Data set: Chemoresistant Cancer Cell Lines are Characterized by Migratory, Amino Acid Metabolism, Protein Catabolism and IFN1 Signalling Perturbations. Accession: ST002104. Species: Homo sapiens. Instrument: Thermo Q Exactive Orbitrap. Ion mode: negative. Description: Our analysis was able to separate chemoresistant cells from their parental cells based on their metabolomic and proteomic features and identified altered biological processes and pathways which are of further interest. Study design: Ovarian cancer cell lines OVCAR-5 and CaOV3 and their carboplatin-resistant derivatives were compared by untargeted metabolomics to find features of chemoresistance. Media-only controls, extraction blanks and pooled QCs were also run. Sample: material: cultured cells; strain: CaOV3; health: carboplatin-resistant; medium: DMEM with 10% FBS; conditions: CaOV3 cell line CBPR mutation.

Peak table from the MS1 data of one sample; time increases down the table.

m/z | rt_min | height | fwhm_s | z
435.859 | 15.26 | 6.0e5 | 6 | -
160.941 | 15.28 | 4.9e6 | 43 | -
462.763 | 15.28 | 4.8e6 | 16 | 1
388.838 | 15.28 | 3.1e6 | 40 | -
574.743 | 15.28 | 3.0e6 | 14 | -
452.810 | 15.28 | 2.8e6 | 16 | -
556.776 | 15.28 | 2.4e6 | 13 | -
622.749 | 15.28 | 2.3e6 | 14 | -
347.886 | 15.28 | 2.2e6 | 8 | -
436.793 | 15.28 | 2.0e6 | 9 | -
381.841 | 15.28 | 2.0e6 | 7 | -
114.954 | 15.28 | 1.5e6 | 41 | -
383.810 | 15.28 | 1.5e6 | 13 | -
566.730 | 15.28 | 1.5e6 | 13 | -
224.916 | 15.28 | 1.5e6 | 55 | -
441.797 | 15.28 | 1.3e6 | 11 | -
557.714 | 15.28 | 1.3e6 | 9 | -
484.723 | 15.28 | 1.3e6 | 16 | -
435.793 | 15.28 | 1.2e6 | 11 | -
447.772 | 15.28 | 1.2e6 | 12 | -
493.782 | 15.28 | 1.1e6 | 37 | -
505.731 | 15.28 | 1.1e6 | 14 | -
377.834 | 15.28 | 1.1e6 | 9 | -
524.719 | 15.28 | 1.1e6 | 17 | -
210.028 | 15.28 | 1.1e6 | 9 | -
461.793 | 15.28 | 1.0e6 | 7 | -
489.772 | 15.28 | 9.8e5 | 16 | -
636.696 | 15.28 | 9.6e5 | 17 | -
367.882 | 15.28 | 9.5e5 | 12 | -
343.879 | 15.28 | 8.9e5 | 16 | -
523.725 | 15.28 | 8.8e5 | 8 | -
434.824 | 15.28 | 8.7e5 | 6 | -
328.859 | 15.28 | 8.0e5 | 10 | -
472.745 | 15.28 | 7.8e5 | 6 | -
460.795 | 15.28 | 7.4e5 | 12 | -
618.731 | 15.28 | 7.3e5 | 9 | -
229.935 | 15.28 | 7.2e5 | 12 | -
483.793 | 15.28 | 6.6e5 | 8 | -
373.856 | 15.28 | 5.9e5 | 5 | -
606.074 | 15.28 | 5.8e5 | 10 | -
162.967 | 15.28 | 5.8e5 | 17 | -
300.837 | 15.29 | 3.6e6 | 36 | -
450.813 | 15.29 | 3.3e6 | 15 | -
634.699 | 15.29 | 2.3e6 | 14 | -
614.735 | 15.29 | 2.3e6 | 12 | -
446.773 | 15.29 | 2.2e6 | 9 | -
308.850 | 15.29 | 2.2e6 | 38 | -
412.789 | 15.29 | 1.9e6 | 10 | -
416.795 | 15.29 | 1.8e6 | 11 | -
472.772 | 15.29 | 1.8e6 | 16 | -
302.533 | 15.29 | 1.7e6 | 9 | -
682.705 | 15.29 | 1.6e6 | 9 | -
437.790 | 15.29 | 1.6e6 | 10 | -
624.747 | 15.29 | 1.5e6 | 13 | -
474.753 | 15.29 | 1.4e6 | 9 | -
418.763 | 15.29 | 1.3e6 | 8 | -
642.655 | 15.29 | 1.2e6 | 10 | -
431.815 | 15.29 | 1.2e6 | 11 | -
662.740 | 15.29 | 1.2e6 | 12 | -
348.843 | 15.29 | 1.2e6 | 12 | -
448.795 | 15.29 | 1.1e6 | 15 | -
382.811 | 15.29 | 1.0e6 | 10 | -
497.756 | 15.29 | 1.0e6 | 6 | -
664.739 | 15.29 | 9.8e5 | 13 | -
444.775 | 15.29 | 9.7e5 | 15 | -
264.908 | 15.29 | 9.5e5 | 21 | -
564.712 | 15.29 | 9.4e5 | 12 | -
438.789 | 15.29 | 9.0e5 | 8 | -
359.807 | 15.29 | 8.8e5 | 15 | -
394.789 | 15.29 | 8.4e5 | 10 | -
546.727 | 15.29 | 7.9e5 | 6 | -
419.763 | 15.29 | 7.7e5 | 15 | -
428.809 | 15.29 | 7.7e5 | 10 | -
418.792 | 15.29 | 7.1e5 | 8 | -
486.768 | 15.29 | 6.3e5 | 5 | -
385.807 | 15.29 | 5.9e5 | 12 | -
528.734 | 15.31 | 4.8e6 | 16 | -
526.738 | 15.31 | 3.4e6 | 16 | 1
366.809 | 15.31 | 3.4e6 | 18 | -
242.879 | 15.31 | 2.7e6 | 39 | -
584.697 | 15.31 | 2.0e6 | 11 | 1
393.791 | 15.31 | 1.5e6 | 11 | -
570.724 | 15.31 | 1.5e6 | 10 | -
471.746 | 15.31 | 1.4e6 | 9 | -
442.767 | 15.31 | 1.4e6 | 12 | -
512.764 | 15.31 | 1.3e6 | 5 | -
628.683 | 15.31 | 1.2e6 | 14 | -
450.751 | 15.31 | 1.2e6 | 10 | -
498.758 | 15.31 | 1.2e6 | 12 | -
674.692 | 15.31 | 1.2e6 | 13 | -
389.785 | 15.31 | 1.1e6 | 13 | -
494.748 | 15.31 | 1.1e6 | 9 | -
476.752 | 15.31 | 1.1e6 | 11 | -
417.765 | 15.31 | 1.1e6 | 6 | -
443.766 | 15.31 | 1.0e6 | 14 | -
578.739 | 15.31 | 9.8e5 | 10 | -
522.760 | 15.31 | 9.5e5 | 11 | -
414.786 | 15.31 | 9.3e5 | 16 | -
690.661 | 15.31 | 8.7e5 | 13 | -
370.787 | 15.31 | 8.2e5 | 6 | -
455.727 | 15.31 | 7.9e5 | 7 | -
549.729 | 15.31 | 7.8e5 | 5 | -
390.784 | 15.31 | 7.1e5 | 10 | -
720.700 | 15.31 | 7.1e5 | 10 | -
586.693 | 15.32 | 3.9e6 | 13 | -
202.886 | 15.32 | 3.8e6 | 41 | -
522.719 | 15.32 | 2.8e6 | 13 | -
626.683 | 15.32 | 2.1e6 | 9 | -
530.732 | 15.32 | 2.0e6 | 16 | -
451.750 | 15.32 | 1.9e6 | 10 | -
466.767 | 15.32 | 1.5e6 | 11 | -
646.648 | 15.32 | 1.5e6 | 11 | -
524.723 | 15.32 | 1.3e6 | 8 | -
427.747 | 15.32 | 1.3e6 | 10 | -
503.733 | 15.32 | 1.3e6 | 11 | -
495.748 | 15.32 | 1.3e6 | 9 | -
441.767 | 15.32 | 1.2e6 | 15 | -
368.789 | 15.32 | 1.2e6 | 10 | -
388.815 | 15.32 | 1.1e6 | 12 | -
202.934 | 15.32 | 1.1e6 | 44 | -
458.750 | 15.32 | 1.1e6 | 11 | -
510.707 | 15.32 | 1.1e6 | 6 | -
534.710 | 15.32 | 1.0e6 | 12 | -
493.746 | 15.32 | 9.3e5 | 6 | -
672.695 | 15.32 | 9.2e5 | 9 | -
388.786 | 15.32 | 9.1e5 | 14 | -
500.723 | 15.32 | 8.7e5 | 14 | -
496.748 | 15.32 | 8.6e5 | 10 | -
467.769 | 15.32 | 7.5e5 | 8 | -
361.804 | 15.32 | 6.6e5 | 8 | -
520.722 | 15.34 | 3.0e6 | 16 | -
588.690 | 15.34 | 2.3e6 | 13 | -
421.772 | 15.34 | 2.0e6 | 11 | -
644.652 | 15.34 | 1.9e6 | 12 | -
518.726 | 15.34 | 1.8e6 | 15 | -
154.012 | 15.34 | 1.4e6 | 7 | -
624.688 | 15.34 | 1.3e6 | 5 | -
448.742 | 15.34 | 1.3e6 | 5 | -
533.711 | 15.34 | 1.3e6 | 10 | -
447.743 | 15.34 | 1.2e6 | 6 | -
686.643 | 15.34 | 1.2e6 | 10 | -
692.658 | 15.34 | 1.1e6 | 14 | -
428.745 | 15.34 | 1.1e6 | 6 | -
456.725 | 15.34 | 1.1e6 | 5 | -
504.731 | 15.34 | 1.0e6 | 11 | -
582.676 | 15.34 | 1.0e6 | 8 | -
553.705 | 15.34 | 9.8e5 | 8 | -
508.711 | 15.34 | 7.8e5 | 9 | -
499.724 | 15.34 | 7.4e5 | 5 | -
538.688 | 15.35 | 4.3e6 | 8 | 1
412.761 | 15.35 | 3.4e6 | 12 | -
478.733 | 15.35 | 2.6e6 | 15 | -
580.676 | 15.35 | 2.1e6 | 8 | -
578.678 | 15.35 | 1.8e6 | 9 | -
638.636 | 15.35 | 1.8e6 | 7 | -
536.692 | 15.35 | 1.7e6 | 15 | -
702.609 | 15.35 | 1.5e6 | 5 | -
636.638 | 15.35 | 1.4e6 | 5 | -
131.046 | 15.35 | 1.3e6 | 10 | -
425.737 | 15.35 | 1.3e6 | 5 | -
369.788 | 15.35 | 1.3e6 | 13 | -
506.699 | 15.35 | 1.2e6 | 5 | -
397.769 | 15.35 | 1.2e6 | 11 | -
457.725 | 15.35 | 1.2e6 | 13 | -
399.766 | 15.35 | 1.2e6 | 9 | -
486.704 | 15.35 | 1.1e6 | 8 | -
542.682 | 15.35 | 1.1e6 | 9 | -
516.707 | 15.35 | 1.1e6 | 17 | -
485.705 | 15.35 | 1.1e6 | 24 | -
684.644 | 15.35 | 1.0e6 | 9 | -
214.048 | 15.35 | 9.8e5 | 11 | -
452.749 | 15.35 | 9.6e5 | 16 | -
477.721 | 15.35 | 8.9e5 | 5 | -
446.745 | 15.35 | 8.0e5 | 8 | -
429.744 | 15.35 | 7.8e5 | 11 | -
501.724 | 15.35 | 7.7e5 | 5 | -
398.792 | 15.35 | 7.3e5 | 26 | -
451.720 | 15.35 | 6.9e5 | 8 | -
544.726 | 15.35 | 6.3e5 | 11 | -
327.888 | 15.35 | 5.9e5 | 5 | -
414.758 | 15.37 | 4.6e6 | 17 | -
358.795 | 15.37 | 3.3e6 | 18 | -
416.754 | 15.37 | 3.1e6 | 19 | -
472.717 | 15.37 | 2.7e6 | 21 | -
474.714 | 15.37 | 2.7e6 | 22 | -
462.702 | 15.37 | 2.5e6 | 16 | -
189.989 | 15.37 | 2.0e6 | 8 | -
424.739 | 15.37 | 1.6e6 | 5 | -
398.767 | 15.37 | 1.5e6 | 8 | -
320.800 | 15.37 | 1.5e6 | 19 | -
453.718 | 15.37 | 1.4e6 | 7 | -
452.719 | 15.37 | 1.4e6 | 6 | -
211.971 | 15.37 | 1.3e6 | 8 | -
470.720 | 15.37 | 1.3e6 | 8 | -
378.760 | 15.37 | 1.3e6 | 19 | -
515.684 | 15.37 | 1.3e6 | 5 | -
422.742 | 15.37 | 1.2e6 | 7 | -
394.761 | 15.37 | 1.2e6 | 6 | -
423.741 | 15.37 | 1.2e6 | 11 | -
505.697 | 15.37 | 1.1e6 | 5 | -
395.760 | 15.37 | 1.1e6 | 6 | -
404.743 | 15.37 | 1.0e6 | 16 | -
454.717 | 15.37 | 9.0e5 | 16 | -
640.633 | 15.37 | 8.5e5 | 10 | -
458.722 | 15.37 | 7.5e5 | 7 | -
700.612 | 15.37 | 7.4e5 | 4 | -
504.693 | 15.37 | 7.3e5 | 15 | -
556.675 | 15.37 | 7.2e5 | 16 | -
189.005 | 15.37 | 6.4e5 | 6 | -
372.768 | 15.38 | 4.3e6 | 16 | 1
136.914 | 15.38 | 3.5e6 | 31 | -
590.630 | 15.38 | 1.9e6 | 16 | -
654.606 | 15.38 | 1.8e6 | 6 | -
463.700 | 15.38 | 1.8e6 | 16 | -
436.718 | 15.38 | 1.7e6 | 16 | -
521.658 | 15.38 | 1.5e6 | 14 | -
528.677 | 15.38 | 1.2e6 | 19 | -
371.757 | 15.38 | 1.1e6 | 14 | -
482.697 | 15.38 | 1.1e6 | 6 | -
365.782 | 15.38 | 7.5e5 | 6 | -
191.986 | 15.38 | 6.5e5 | 6 | -
548.641 | 15.40 | 3.8e6 | 15 | -
430.727 | 15.40 | 3.0e6 | 17 | -
494.676 | 15.40 | 2.5e6 | 16 | -
491.681 | 15.40 | 2.0e6 | 16 | -
461.704 | 15.40 | 1.7e6 | 16 | -
488.685 | 15.40 | 1.7e6 | 16 | -
520.661 | 15.40 | 1.5e6 | 16 | -
666.555 | 15.40 | 1.3e6 | 14 | -
511.675 | 15.40 | 1.2e6 | 15 | -
554.629 | 15.40 | 8.7e5 | 14 | -
405.741 | 15.40 | 6.7e5 | 16 | -
312.787 | 15.41 | 3.5e6 | 16 | -
677.506 | 15.41 | 1.3e6 | 8 | -
518.652 | 15.41 | 1.1e6 | 7 | -
489.675 | 15.41 | 1.1e6 | 12 | -
531.611 | 15.41 | 1.1e6 | 7 | -
269.929 | 15.41 | 8.2e5 | 8 | -
456.698 | 15.41 | 7.8e5 | 11 | -
494.719 | 15.41 | 7.6e5 | 11 | -
329.884 | 15.41 | 6.2e5 | 5 | -
388.712 | 15.43 | 3.9e6 | 11 | -
426.707 | 15.43 | 3.7e6 | 12 | -
364.754 | 15.43 | 3.3e6 | 13 | -
618.548 | 15.43 | 2.6e6 | 9 | -
178.907 | 15.43 | 2.6e6 | 21 | -
440.677 | 15.43 | 2.3e6 | 9 | -
544.622 | 15.43 | 2.1e6 | 14 | 1
468.674 | 15.43 | 1.9e6 | 10 | -
156.877 | 15.43 | 1.8e6 | 14 | -
589.570 | 15.43 | 1.4e6 | 7 | -
497.678 | 15.43 | 1.2e6 | 11 | -
616.551 | 15.43 | 1.2e6 | 9 | -
680.502 | 15.43 | 1.2e6 | 9 | -
617.551 | 15.43 | 9.6e5 | 10 | -
672.529 | 15.43 | 9.5e5 | 12 | -
639.544 | 15.43 | 9.1e5 | 8 | -
644.574 | 15.43 | 8.2e5 | 14 | -
820.445 | 15.43 | 7.8e5 | 13 | -
777.559 | 15.43 | 7.8e5 | 7 | -
439.719 | 15.43 | 7.7e5 | 8 | -
532.610 | 15.43 | 7.7e5 | 8 | -
510.674 | 15.43 | 7.4e5 | 14 | -
508.623 | 15.43 | 7.2e5 | 11 | -
604.598 | 15.43 | 6.9e5 | 12 | -
583.590 | 15.43 | 6.8e5 | 11 | -
588.572 | 15.43 | 6.5e5 | 8 | -
533.608 | 15.43 | 6.3e5 | 7 | -
658.544 | 15.43 | 6.0e5 | 5 | -
446.670 | 15.44 | 4.7e6 | 9 | -
330.753 | 15.44 | 4.6e6 | 11 | -
794.421 | 15.44 | 3.6e6 | 11 | -
484.666 | 15.44 | 3.5e6 | 14 | -
382.720 | 15.44 | 3.2e6 | 10 | -
792.423 | 15.44 | 3.0e6 | 10 | -
482.667 | 15.44 | 2.9e6 | 12 | -
564.584 | 15.44 | 2.8e6 | 10 | -
620.546 | 15.44 | 2.7e6 | 10 | 1
428.705 | 15.44 | 2.4e6 | 12 | -
370.744 | 15.44 | 2.3e6 | 11 | -
458.695 | 15.44 | 2.1e6 | 14 | -
798.415 | 15.44 | 2.0e6 | 10 | -
678.504 | 15.44 | 1.9e6 | 9 | -
649.526 | 15.44 | 1.9e6 | 9 | -
422.714 | 15.44 | 1.9e6 | 12 | -
787.467 | 15.44 | 1.8e6 | 9 | -
791.464 | 15.44 | 1.7e6 | 10 | -
555.637 | 15.44 | 1.7e6 | 8 | -
550.681 | 15.44 | 1.6e6 | 10 | -
600.583 | 15.44 | 1.5e6 | 8 | -
566.582 | 15.44 | 1.5e6 | 5 | -
390.709 | 15.44 | 1.4e6 | 11 | -
793.463 | 15.44 | 1.4e6 | 6 | -
332.750 | 15.44 | 1.3e6 | 10 | -
552.678 | 15.44 | 1.3e6 | 10 | -
786.515 | 15.44 | 1.3e6 | 6 | -
493.679 | 15.44 | 1.3e6 | 15 | -
480.671 | 15.44 | 1.2e6 | 13 | -
526.633 | 15.44 | 1.1e6 | 12 | -
473.653 | 15.44 | 1.1e6 | 8 | -
800.412 | 15.44 | 9.7e5 | 5 | -
668.552 | 15.44 | 9.4e5 | 13 | -
734.467 | 15.44 | 9.1e5 | 8 | 1
556.600 | 15.44 | 9.1e5 | 10 | -
525.636 | 15.44 | 8.5e5 | 10 | -
705.488 | 15.44 | 8.4e5 | 7 | -
674.517 | 15.44 | 7.6e5 | 5 | -
675.511 | 15.44 | 7.5e5 | 7 | -
709.480 | 15.44 | 7.4e5 | 7 | -
616.072 | 15.44 | 7.1e5 | 6 | -
642.577 | 15.44 | 7.0e5 | 11 | -
538.629 | 15.44 | 6.9e5 | 12 | -
543.727 | 15.44 | 6.9e5 | 10 | -
559.630 | 15.44 | 6.9e5 | 7 | -
785.472 | 15.44 | 6.8e5 | 10 | -
878.400 | 15.44 | 6.7e5 | 8 | -
852.382 | 15.44 | 6.7e5 | 8 | -
587.573 | 15.44 | 6.5e5 | 4 | -
592.565 | 15.44 | 6.5e5 | 8 | -
501.670 | 15.44 | 6.4e5 | 10 | -
702.528 | 15.44 | 6.4e5 | 7 | -
381.738 | 15.44 | 5.8e5 | 7 | -
214.836 | 15.46 | 3.3e6 | 15 | -
506.626 | 15.46 | 2.7e6 | 9 | -
606.600 | 15.46 | 1.8e6 | 16 | -
498.636 | 15.46 | 1.6e6 | 9 | -
448.667 | 15.46 | 1.5e6 | 10 | -
647.528 | 15.46 | 1.5e6 | 6 | -
650.524 | 15.46 | 1.5e6 | 10 | -
784.515 | 15.46 | 1.3e6 | 9 | -
557.634 | 15.46 | 1.2e6 | 8 | -
522.657 | 15.46 | 1.2e6 | 11 | -
736.463 | 15.46 | 1.1e6 | 12 | 1
499.675 | 15.46 | 1.1e6 | 10 | -
781.552 | 15.46 | 9.8e5 | 9 | -
554.676 | 15.46 | 9.5e5 | 11 | -
782.517 | 15.46 | 9.4e5 | 8 | -
490.723 | 15.46 | 9.1e5 | 6 | -
548.683 | 15.46 | 9.1e5 | 10 | -
474.652 | 15.46 | 8.5e5 | 6 | -
515.653 | 15.46 | 8.4e5 | 10 | -
585.591 | 15.46 | 8.3e5 | 7 | -
792.942 | 15.46 | 8.0e5 | 6 | 1
92.922 | 15.46 | 7.9e5 | 12 | -
788.507 | 15.46 | 7.7e5 | 8 | -
732.479 | 15.46 | 6.8e5 | 7 | -
854.378 | 15.46 | 6.2e5 | 9 | -
203.890 | 15.46 | 6.0e5 | 7 | -
352.783 | 15.46 | 6.0e5 | 14 | -
614.588 | 15.46 | 5.8e5 | 5 | -
671.526 | 15.46 | 5.8e5 | 10 | -
424.711 | 15.48 | 3.9e6 | 13 | -
796.418 | 15.48 | 3.2e6 | 10 | -
558.592 | 15.48 | 3.2e6 | 11 | 1
542.623 | 15.48 | 3.0e6 | 12 | -
789.466 | 15.48 | 2.2e6 | 8 | -
486.665 | 15.48 | 2.2e6 | 14 | 1
467.677 | 15.48 | 1.8e6 | 12 | -
619.547 | 15.48 | 1.8e6 | 8 | -
676.507 | 15.48 | 1.8e6 | 9 | -
274.792 | 15.48 | 1.6e6 | 11 | -
590.568 | 15.48 | 1.2e6 | 11 | -
495.680 | 15.48 | 1.1e6 | 7 | -
602.581 | 15.48 | 1.1e6 | 9 | -
466.677 | 15.48 | 1.0e6 | 11 | -
790.428 | 15.48 | 1.0e6 | 10 | -
530.613 | 15.48 | 9.9e5 | 8 | -
545.724 | 15.48 | 9.7e5 | 12 | -
664.556 | 15.48 | 9.5e5 | 12 | -
468.702 | 15.48 | 9.1e5 | 12 | -
551.638 | 15.48 | 8.8e5 | 13 | -
779.555 | 15.48 | 8.7e5 | 9 | -
549.639 | 15.48 | 7.9e5 | 14 | -
92.934 | 15.48 | 7.0e5 | 9 | -
437.698 | 15.48 | 6.9e5 | 13 | -
464.669 | 15.48 | 6.7e5 | 6 | -
205.887 | 15.48 | 6.7e5 | 10 | -
472.655 | 15.48 | 6.5e5 | 7 | -
509.674 | 15.48 | 6.5e5 | 14 | -
582.586 | 15.48 | 6.2e5 | 8 | -
540.625 | 15.49 | 2.1e6 | 11 | -
648.526 | 15.49 | 1.5e6 | 10 | -
546.643 | 15.49 | 1.2e6 | 11 | -
650.585 | 15.49 | 1.2e6 | 15 | -
547.722 | 15.49 | 1.1e6 | 9 | -
612.590 | 15.49 | 1.1e6 | 14 | -
519.659 | 15.49 | 1.0e6 | 14 | -
492.721 | 15.49 | 1.0e6 | 8 | -
553.639 | 15.49 | 1.0e6 | 8 | -
496.658 | 15.49 | 9.2e5 | 9 | -
708.483 | 15.49 | 7.6e5 | 9 | -
437.722 | 15.49 | 7.0e5 | 7 | -
669.524 | 15.49 | 6.8e5 | 8 | -
470.695 | 15.49 | 6.5e5 | 5 | -
641.546 | 15.49 | 6.3e5 | 12 | -
615.570 | 15.49 | 6.2e5 | 6 | -
493.648 | 15.49 | 5.9e5 | 8 | -
469.675 | 15.51 | 1.6e6 | 11 | -
517.650 | 15.51 | 1.4e6 | 11 | -
516.652 | 15.51 | 1.3e6 | 11 | -
